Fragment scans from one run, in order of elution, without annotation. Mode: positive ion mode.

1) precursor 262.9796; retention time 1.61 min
# mass|INTENSITY
83.000|34.5
98.982|17.7
101.012|26.6
101.951|27.9
104.993|37.2
128.949|8.6
142.973|3.2
142.991|7.2
143.017|27.1
143.058|36.2
162.006|13.0
162.015|1.9
180.975|2.0
181.004|4.1
203.067|10.8
203.073|9.7
203.089|4.3
203.112|30.2
221.090|6.8
262.980|100.0

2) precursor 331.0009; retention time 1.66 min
# mass|INTENSITY
80.978|3.4
91.054|9.5
92.059|9.8
98.984|100.0
128.951|2.1
149.023|20.4
150.024|17.5
174.988|18.1
176.988|40.5
205.082|7.1
206.103|3.6
210.948|3.6
210.985|4.5
226.921|13.1
229.926|4.7
252.989|9.9
253.001|12.3
254.993|11.9
255.029|4.0
262.973|3.0
270.946|4.1
271.004|2.0
271.950|2.0
286.905|2.1
287.003|4.2
312.942|3.3
313.140|4.4
313.259|3.3
314.146|35.7
331.001|79.6

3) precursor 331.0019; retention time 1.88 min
# mass|INTENSITY
80.975|6.9
91.054|19.1
92.057|10.8
98.985|92.0
128.950|6.6
149.021|24.4
150.025|29.9
154.929|2.7
169.902|4.7
174.991|33.2
176.989|52.3
204.990|4.2
205.083|13.0
206.087|6.3
209.005|4.2
210.953|3.2
210.988|7.4
211.030|4.2
220.966|3.2
228.853|3.3
229.960|5.0
240.072|4.5
252.987|13.3
252.999|28.4
254.992|32.5
268.976|3.6
270.964|4.8
270.986|3.6
271.081|4.8
271.935|4.8
272.190|2.4
312.912|10.3
313.144|3.9
313.236|12.2
314.144|64.5
331.001|100.0

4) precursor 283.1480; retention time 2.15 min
# mass|INTENSITY
96.952|14.3
102.969|37.1
114.961|100.0
127.082|3.1
162.988|17.6
163.025|24.4
171.023|31.4
216.948|3.5
222.992|4.7
223.048|4.7
223.082|7.9
227.086|20.2
241.126|3.7
283.151|56.0

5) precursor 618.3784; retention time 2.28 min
# mass|INTENSITY
88.113|16.9
452.235|2.3
453.225|3.6
454.226|6.6
498.149|3.1
498.171|2.4
558.164|4.0
558.443|4.0
559.165|11.1
618.378|100.0

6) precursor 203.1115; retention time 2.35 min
# mass|INTENSITY
71.951|10.7
82.999|90.2
83.011|11.5
91.056|4.0
101.009|69.2
101.948|17.0
102.089|38.3
102.126|4.3
102.953|4.3
143.028|20.2
143.052|100.0
143.074|5.0
151.072|5.2

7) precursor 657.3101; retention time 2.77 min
# mass|INTENSITY
527.180|3.3
528.188|5.9
583.246|8.0
584.250|30.5
637.294|2.5
637.312|3.0
638.313|4.4
640.313|100.0

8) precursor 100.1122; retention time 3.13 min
# mass|INTENSITY
53.048|2.5
55.057|100.0
58.070|4.9
83.087|87.5
100.114|80.4

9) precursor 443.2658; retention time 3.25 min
# mass|INTENSITY
309.208|32.4
323.223|100.0
341.235|3.3
383.250|22.1
383.277|4.7
443.265|30.1

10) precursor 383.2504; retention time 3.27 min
# mass|INTENSITY
323.224|100.0
383.252|20.4

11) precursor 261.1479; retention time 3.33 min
# mass|INTENSITY
54.988|4.4
96.960|2.5
98.976|100.0
99.012|3.4
99.977|29.7
101.948|3.9
139.011|4.0
140.001|26.9
140.963|6.1
141.006|17.2
141.039|7.6
142.091|2.5
157.054|8.8
158.938|4.8
158.993|9.1
159.001|7.2
159.034|19.3
160.001|10.8
160.039|24.7
177.085|2.3
180.978|7.4
200.054|7.8
200.949|3.0
200.972|12.0
201.021|9.0
201.035|6.6
201.060|22.3
201.091|2.4
202.103|3.0
220.020|3.2
220.059|3.8
220.093|3.8
226.178|5.8
226.201|3.2
244.174|2.7

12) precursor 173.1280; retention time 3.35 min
# mass|INTENSITY
54.940|24.3
69.965|19.6
71.943|42.7
89.034|30.9
112.921|24.9
112.973|10.0
113.059|5.0
113.950|100.0
131.082|77.7
154.977|91.8
156.082|23.4

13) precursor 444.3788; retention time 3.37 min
# mass|INTENSITY
57.072|6.5
59.062|11.8
133.084|8.2
185.116|34.4
217.964|8.4
235.967|4.4
279.946|7.1
315.180|27.1
315.233|7.6
323.227|2.6
324.220|2.6
427.310|100.0
427.372|15.4
444.379|33.0

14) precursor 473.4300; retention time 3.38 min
# mass|INTENSITY
88.110|8.4
353.235|17.8
413.261|100.0

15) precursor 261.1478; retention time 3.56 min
# mass|INTENSITY
96.994|9.7
98.976|100.0
99.979|41.8
100.015|9.8
139.130|11.6
140.002|8.7
140.961|11.7
141.004|25.9
141.039|4.4
158.998|6.2
159.035|9.3
160.035|15.6
201.051|41.9
219.094|10.9
222.803|7.3
222.914|14.7
227.191|27.8

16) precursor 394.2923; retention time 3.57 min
# mass|INTENSITY
58.075|2.5
71.087|2.8
88.109|4.7
89.058|4.7
98.976|8.2
149.023|100.0
150.026|75.0
151.026|77.3
152.035|50.0
166.100|6.4
168.042|17.2
169.039|20.8
195.113|2.3
195.124|6.9
201.129|9.4
220.997|17.2
229.930|46.0
267.178|8.1
271.951|2.7
271.970|5.5
271.979|31.8
272.004|9.1
272.168|2.7
281.163|5.6
289.965|22.5
311.151|8.8
311.170|11.7
317.164|5.9
352.228|6.2
377.311|13.9
377.327|42.9

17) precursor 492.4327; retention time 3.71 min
# mass|INTENSITY
60.083|2.7
100.112|3.6
102.128|100.0
149.022|3.9
251.046|5.5
307.110|6.3
363.171|17.1
391.284|3.7
419.232|11.3
475.295|18.9

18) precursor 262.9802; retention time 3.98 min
# mass|INTENSITY
82.998|18.0
98.977|7.2
101.008|36.8
101.950|25.8
104.992|60.7
105.029|1.5
142.975|10.9
143.021|30.5
143.055|44.9
162.009|7.4
180.976|14.9
203.030|3.4
203.073|39.8
203.113|33.0
204.940|5.5
262.981|100.0

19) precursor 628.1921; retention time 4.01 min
# mass|INTENSITY
147.067|2.1
149.045|2.4
207.030|8.6
223.062|26.2
250.971|3.0
266.999|21.9
281.050|23.0
297.085|7.3
324.987|3.0
341.018|15.8
355.070|88.7
371.100|100.0
429.086|16.7
445.117|26.5
593.157|5.5
611.155|3.3
611.187|3.0
628.190|64.3

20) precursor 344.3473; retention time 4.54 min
# mass|INTENSITY
98.984|7.7
152.061|1.7
153.069|1.5
174.992|6.0
215.025|2.7
250.998|5.6
251.048|2.3
327.007|14.6
327.076|59.4
327.203|2.1
344.347|100.0

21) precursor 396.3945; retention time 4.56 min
# mass|INTENSITY
59.063|100.0
321.312|3.1
338.339|19.3
379.239|2.8
379.319|3.1
396.395|82.3

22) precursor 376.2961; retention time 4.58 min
# mass|INTENSITY
256.968|12.6
274.940|11.6
285.268|3.0
293.167|12.0
316.011|3.1
334.179|3.2
341.278|14.5
341.299|3.2
359.318|29.8
376.295|100.0

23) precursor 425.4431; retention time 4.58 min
# mass|INTENSITY
88.113|100.0
102.128|5.6
112.917|2.5
172.979|4.2
240.150|4.9
261.061|3.8
305.044|5.5
321.027|5.7
324.326|7.1
365.315|9.1
408.216|3.2
408.339|11.2
425.443|23.7

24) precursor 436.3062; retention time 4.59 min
# mass|INTENSITY
71.088|7.8
113.131|7.6
121.024|5.7
149.022|100.0
167.034|21.9
213.929|5.5
261.138|3.0
261.155|2.0
271.970|4.8
275.163|6.2
279.156|22.4
331.928|3.4
374.279|10.9
376.264|2.0
376.287|33.0
376.325|4.1
391.279|80.6
419.344|9.0
436.307|65.9

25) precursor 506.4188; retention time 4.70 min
# mass|INTENSITY
88.113|57.0
116.106|1.9
116.143|11.4
506.418|100.0

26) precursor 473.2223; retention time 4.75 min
# mass|INTENSITY
147.019|9.0
147.115|4.6
159.021|2.5
165.030|4.1
210.990|3.0
229.001|6.1
287.020|2.2
305.034|7.3
350.947|2.3
361.098|12.0
387.148|2.5
413.263|26.6
417.156|100.0
417.247|3.8
473.221|55.6

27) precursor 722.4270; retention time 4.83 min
# mass|INTENSITY
100.113|0.6
102.128|17.6
565.249|0.5
621.307|12.3
720.125|0.5
722.424|100.0

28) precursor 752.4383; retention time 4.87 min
# mass|INTENSITY
86.099|1.6
132.115|2.9
132.138|50.7
184.074|13.8
227.202|21.1
321.241|1.5
388.316|1.7
629.817|17.0
692.222|2.2
734.502|6.9
752.439|100.0

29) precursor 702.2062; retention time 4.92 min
# mass|INTENSITY
184.073|12.6
223.063|10.0
266.997|10.2
281.051|9.3
297.083|6.0
341.019|17.1
355.071|40.1
371.097|40.1
429.087|33.6
445.125|32.7
667.167|8.4
702.212|100.0

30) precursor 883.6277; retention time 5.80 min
# mass|INTENSITY
100.115|3.7
244.952|2.6
304.018|1.8
304.035|0.7
542.510|0.7
605.534|0.7
720.401|1.1
720.430|3.0
725.530|1.8
725.563|1.4
764.454|4.5
820.890|1.7
823.517|32.7
823.562|5.1
853.983|0.8
863.471|0.8
880.781|0.9
883.626|100.0

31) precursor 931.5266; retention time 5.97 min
# mass|INTENSITY
286.987|3.3
653.540|13.4
654.549|72.2
667.522|1.7
914.572|12.5
914.616|2.4
931.519|100.0

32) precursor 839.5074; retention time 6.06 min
# mass|INTENSITY
653.548|7.9
654.547|100.0
695.456|3.0
754.528|15.1

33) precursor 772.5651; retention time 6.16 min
# mass|INTENSITY
184.073|8.7
185.072|1.6
186.084|1.7
339.282|2.7
385.271|4.0
385.291|3.6
388.256|3.6
449.253|1.6
478.312|1.6
575.496|4.3
575.516|4.6
581.506|8.6
597.469|2.0
597.491|7.7
621.464|2.4
631.520|1.5
680.492|1.9
705.490|2.9
721.451|4.9
721.484|4.2
722.478|2.0
739.545|3.5
739.570|4.9
740.556|2.7
740.593|1.5
740.620|2.5
746.476|4.5
757.045|3.5
758.568|19.2
762.589|2.0
763.550|1.5
763.577|1.5
764.575|46.2
765.567|1.8
765.595|3.0
772.561|100.0

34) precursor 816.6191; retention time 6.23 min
# mass|INTENSITY
184.072|12.3
631.551|2.7
758.564|100.0
816.614|21.5

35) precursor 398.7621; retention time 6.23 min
# mass|INTENSITY
86.098|3.8
163.013|2.7
295.200|14.4
319.193|100.0
338.958|2.1
398.760|24.2

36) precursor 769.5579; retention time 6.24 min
# mass|INTENSITY
184.072|19.2
502.328|3.3
575.505|3.8
597.485|12.0
721.470|16.8
758.567|100.0
759.564|16.7
769.557|13.2

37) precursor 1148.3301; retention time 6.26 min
# mass|INTENSITY
184.078|3.1
597.490|2.4
721.471|3.6
758.555|40.7
758.583|23.2
758.601|12.5
759.566|11.0
759.630|3.6
780.545|100.0
780.616|2.7
781.533|6.3
781.561|14.3
782.520|2.7
782.579|5.4
1148.335|50.5

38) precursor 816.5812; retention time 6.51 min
# mass|INTENSITY
86.100|0.6
184.073|7.4
462.337|2.0
546.248|0.6
611.547|0.7
631.568|21.6
697.473|1.6
742.569|0.7
743.579|4.9
756.541|2.9
756.568|3.1
757.507|4.3
757.563|0.8
758.567|15.6
764.527|0.5
764.554|2.0
765.538|1.0
816.577|100.0

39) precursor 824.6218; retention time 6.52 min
# mass|INTENSITY
184.072|13.5
462.329|2.2
764.554|10.4
766.571|100.0

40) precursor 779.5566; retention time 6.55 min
# mass|INTENSITY
146.980|9.5
184.071|9.7
184.078|4.6
502.337|2.7
580.515|2.9
580.525|4.8
580.545|22.0
589.503|4.4
611.496|10.4
611.522|4.5
625.516|9.5
638.515|25.6
705.451|9.9
705.485|34.7
705.504|9.6
706.522|4.8
720.540|2.7
735.454|4.9
735.485|6.5
735.513|4.6
742.571|3.3
743.579|17.0
744.593|19.2
744.624|4.9
748.556|3.3
755.502|9.9
755.551|5.0
756.524|6.6
764.526|20.3
764.560|100.0
764.612|6.7
765.556|43.9
766.554|8.3
768.550|5.0

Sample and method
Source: Homo sapiens
Material: plasma
Data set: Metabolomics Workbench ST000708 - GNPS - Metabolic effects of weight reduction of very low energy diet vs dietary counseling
